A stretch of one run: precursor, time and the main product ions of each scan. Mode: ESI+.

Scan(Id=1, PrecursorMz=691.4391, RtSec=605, peak_mz=[124.089,204.184,205.086,211.937,251.092,252.091,261.118,269.097,289.163,325.160,339.114,519.295,610.469,631.420,632.428,688.466,689.477,691.442], rel=[95,101,350,98,299,183,131,299,104,98,107,113,104,272,141,156,129,1000])

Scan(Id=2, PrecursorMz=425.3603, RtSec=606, peak_mz=[104.005,105.004,117.072,117.854,162.993,214.097,240.095,242.271,245.849,269.041,270.327,281.171,296.258,304.135,381.261,404.222,423.221,425.360], rel=[89,118,95,77,164,95,126,110,91,97,99,91,81,89,91,91,136,1000])

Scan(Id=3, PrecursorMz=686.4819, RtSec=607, peak_mz=[161.057,187.075,205.088,206.087,233.086,251.090,252.097,269.101,270.101,288.840,307.151,308.145,311.113,325.167,326.168,364.204,381.220,574.324], rel=[136,124,124,108,264,1000,102,718,194,94,136,149,113,335,125,102,151,164])

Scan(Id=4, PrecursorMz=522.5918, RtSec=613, peak_mz=[90.979,102.094,161.060,162.998,163.079,184.898,205.924,233.072,233.169,244.846,270.321,278.132,283.272,284.307,296.163,382.330,385.176,522.595], rel=[84,124,93,84,92,89,93,95,92,89,176,176,106,86,129,90,92,1000])

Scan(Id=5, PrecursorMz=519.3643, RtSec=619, peak_mz=[81.067,92.063,147.008,187.007,191.033,202.066,221.152,235.976,240.240,244.735,256.125,270.274,277.106,302.823,376.097,407.240,483.257,519.365], rel=[128,172,110,106,121,132,110,113,106,104,104,199,126,117,126,552,106,1000])

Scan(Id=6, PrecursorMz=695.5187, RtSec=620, peak_mz=[177.132,181.085,184.080,223.111,228.139,253.093,256.127,257.146,258.156,274.140,292.158,302.139,303.135,320.149,321.184,338.158,395.217,488.319], rel=[97,89,86,104,201,107,228,94,113,161,158,109,87,1000,92,135,180,97])

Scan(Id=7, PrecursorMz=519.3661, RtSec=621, peak_mz=[79.059,123.115,135.007,138.983,153.058,181.055,184.971,208.893,270.274,270.315,283.781,379.432,407.241,408.190,408.244,431.941,463.302,519.367], rel=[28,28,24,24,26,53,29,46,54,27,24,26,238,27,95,25,34,1000])

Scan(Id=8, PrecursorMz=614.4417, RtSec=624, peak_mz=[93.069,109.068,158.094,202.119,205.129,220.131,221.081,239.094,279.148,284.253,299.064,390.184,390.226,448.090,502.316,502.364,503.312,614.438], rel=[106,79,106,90,102,88,80,108,94,101,81,97,91,84,228,124,134,1000])

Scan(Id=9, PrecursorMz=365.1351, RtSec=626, peak_mz=[148.109,159.110,162.075,162.995,174.104,184.879,184.898,221.164,235.216,248.105,265.114,326.344,335.190,345.152,353.164,363.156], rel=[724,500,750,724,500,750,566,1000,697,895,408,474,724,855,368,474])

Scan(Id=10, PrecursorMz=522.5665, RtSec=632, peak_mz=[102.088,109.096,116.115,158.968,182.987,184.983,216.917,223.057,226.943,254.279,270.275,270.318,282.313,283.262,284.289,365.145,460.271,520.583], rel=[433,446,388,446,421,388,414,414,395,433,745,1000,707,567,369,395,421,726])

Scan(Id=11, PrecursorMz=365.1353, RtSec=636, peak_mz=[86.103,134.017,135.113,145.073,162.044,184.896,193.992,197.080,199.168,211.139,241.016,265.168,266.114,283.107,290.128,307.120,336.082,363.242], rel=[583,694,694,708,542,722,667,639,875,597,750,611,625,611,583,583,889,1000])

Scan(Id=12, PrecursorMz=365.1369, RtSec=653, peak_mz=[90.981,104.013,105.141,152.972,162.053,172.973,177.092,184.811,185.090,185.887,206.041,208.078,218.068,242.104,254.118,263.182,265.123,361.147], rel=[1000,895,619,645,960,619,697,816,750,790,724,737,619,855,776,671,592,631])

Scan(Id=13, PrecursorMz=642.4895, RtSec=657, peak_mz=[153.053,163.075,179.072,181.050,191.067,193.046,207.063,209.076,211.060,213.075,225.076,235.056,253.069,253.114,254.069,281.132,309.129,535.325], rel=[111,301,141,352,117,179,277,295,146,99,126,132,1000,158,135,118,237,100])

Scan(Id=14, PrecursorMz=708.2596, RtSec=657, peak_mz=[133.016,184.086,211.093,226.948,264.886,281.851,480.323,536.580,647.435,667.236,668.239,669.141,669.239,670.220,671.241,685.238,688.238,708.257], rel=[120,120,108,173,127,108,120,113,112,991,579,110,1000,202,175,388,112,437])

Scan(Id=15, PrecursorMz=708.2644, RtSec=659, peak_mz=[175.121,189.120,266.839,302.820,333.073,393.149,492.914,537.300,551.381,651.210,667.237,668.241,669.232,670.235,671.231,685.245,687.241,708.261], rel=[77,82,73,73,144,71,81,72,77,134,1000,649,669,135,199,130,106,247])

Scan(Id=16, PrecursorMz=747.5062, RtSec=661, peak_mz=[59.982,184.075,187.080,190.025,234.081,251.089,269.104,335.920,381.226,419.070,486.896,576.354,636.381,687.482,688.508,744.538,745.548,747.504], rel=[145,774,157,153,137,577,427,127,145,131,135,165,149,171,266,272,329,1000])

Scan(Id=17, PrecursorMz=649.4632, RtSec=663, peak_mz=[149.056,190.017,213.077,214.077,216.923,319.144,344.211,424.185,425.216,477.321,478.330,535.324,536.321,537.332,589.449,590.441,647.446,649.460], rel=[115,152,428,106,96,104,102,98,133,196,110,161,109,185,203,95,1000,691])

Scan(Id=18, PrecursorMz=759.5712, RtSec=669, peak_mz=[147.012,162.998,181.050,184.073,196.069,208.896,216.923,226.954,253.072,265.094,269.104,298.999,441.953,582.543,586.132,681.360,695.600,759.566], rel=[351,225,197,997,194,194,243,483,203,182,206,188,194,259,246,188,182,1000])

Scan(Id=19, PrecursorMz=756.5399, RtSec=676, peak_mz=[112.152,134.015,183.056,184.077,216.922,253.071,272.091,295.913,300.175,303.124,317.888,320.144,445.015,534.837,589.442,644.401,697.516,756.532], rel=[148,150,142,277,197,573,191,131,127,129,125,417,138,148,133,242,154,1000])

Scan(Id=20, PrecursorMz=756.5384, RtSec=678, peak_mz=[87.046,125.006,175.129,181.053,183.061,184.073,190.025,203.787,209.081,225.074,253.068,255.076,292.146,320.152,321.149,322.158,645.427,756.542], rel=[81,87,87,81,84,365,80,84,111,151,104,113,84,307,111,83,149,1000])

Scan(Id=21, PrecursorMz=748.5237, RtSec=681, peak_mz=[109.101,144.110,184.070,203.205,216.928,228.144,251.091,256.143,274.141,300.291,302.132,320.150,321.150,338.159,566.545,609.545,703.454,746.600], rel=[140,139,307,149,174,137,147,169,307,213,128,1000,176,139,140,131,149,153])

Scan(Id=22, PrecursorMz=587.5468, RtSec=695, peak_mz=[134.015,135.085,216.919,220.171,226.956,251.025,254.816,266.851,273.898,283.205,325.887,344.771,418.246,474.308,475.322,529.485,530.384,587.546], rel=[185,165,300,170,240,183,185,162,167,162,167,172,177,287,204,167,373,1000])

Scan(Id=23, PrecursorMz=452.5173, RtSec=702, peak_mz=[90.979,104.005,105.007,132.989,134.820,135.009,151.016,167.097,170.956,202.993,222.971,243.278,307.145,323.213,336.021,368.770,393.208,452.519], rel=[77,70,86,65,82,61,93,78,63,68,62,82,78,71,72,65,62,1000])

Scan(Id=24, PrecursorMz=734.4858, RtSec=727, peak_mz=[156.985,158.959,216.920,226.951,227.166,283.300,376.030,443.371,464.946,496.266,550.725,551.322,552.338,607.391,608.394,609.405,663.453,734.483], rel=[154,172,198,421,145,143,143,151,163,258,154,588,310,172,156,172,278,1000])

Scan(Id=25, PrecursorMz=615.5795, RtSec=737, peak_mz=[167.057,239.098,240.093,241.096,241.221,285.011,286.005,299.059,301.063,345.977,355.068,356.076,357.071,358.063,359.057,403.977,422.985,615.581], rel=[209,313,195,277,157,225,241,343,321,185,361,257,313,201,277,159,193,1000])

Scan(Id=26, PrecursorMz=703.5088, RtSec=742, peak_mz=[158.964,181.056,184.074,185.891,226.950,227.086,261.185,279.091,291.976,308.190,339.285,374.036,383.908,480.273,522.592,587.505,591.385,703.509], rel=[102,108,204,99,99,109,85,85,97,85,85,90,91,93,121,96,210,1000])

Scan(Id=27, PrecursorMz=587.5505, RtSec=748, peak_mz=[90.990,120.985,148.009,160.047,162.053,167.005,175.954,184.890,216.922,268.960,291.875,295.896,305.253,315.197,393.201,464.267,542.960,587.547], rel=[82,82,76,82,77,87,79,78,105,87,81,79,83,81,77,85,77,1000])

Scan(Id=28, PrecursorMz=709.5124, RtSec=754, peak_mz=[211.036,307.195,457.320,495.195,495.268,496.275,551.329,551.388,552.330,553.330,607.393,608.394,609.399,659.537,663.452,664.467,665.468,705.529], rel=[128,122,125,142,493,232,876,160,615,128,1000,386,127,128,862,369,138,133])

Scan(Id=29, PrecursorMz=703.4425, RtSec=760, peak_mz=[158.967,171.105,182.056,183.993,184.074,221.145,337.254,407.052,495.264,537.163,551.318,607.381,663.451,664.457,685.427,686.437,687.444,701.423], rel=[157,147,130,143,1000,143,134,121,249,125,125,232,345,132,772,707,162,304])

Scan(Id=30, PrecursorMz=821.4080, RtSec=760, peak_mz=[154.139,155.133,158.151,159.067,160.090,162.080,162.104,164.114,235.099,282.986,339.281,521.159,685.431,686.438,687.424,703.467,766.575,819.612], rel=[66,85,68,65,111,82,112,78,77,66,66,78,1000,420,91,71,66,88])

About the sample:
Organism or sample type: Homo sapiens
Instrument: maXis
Preparation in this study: Sputum thawed, extracted with ethyl acetate/methanol or ethanol, diluted in methanol with ampicillin standard; UPLC Kinetex C18 column, 0.1% formic acid water/acetonitrile gradient, Bruker maXis impact qTOF.
Method: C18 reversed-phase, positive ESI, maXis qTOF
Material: sputum
Title: Cross Sectional CF Sputum Samples
Keywords: cystic fibrosis, sputum
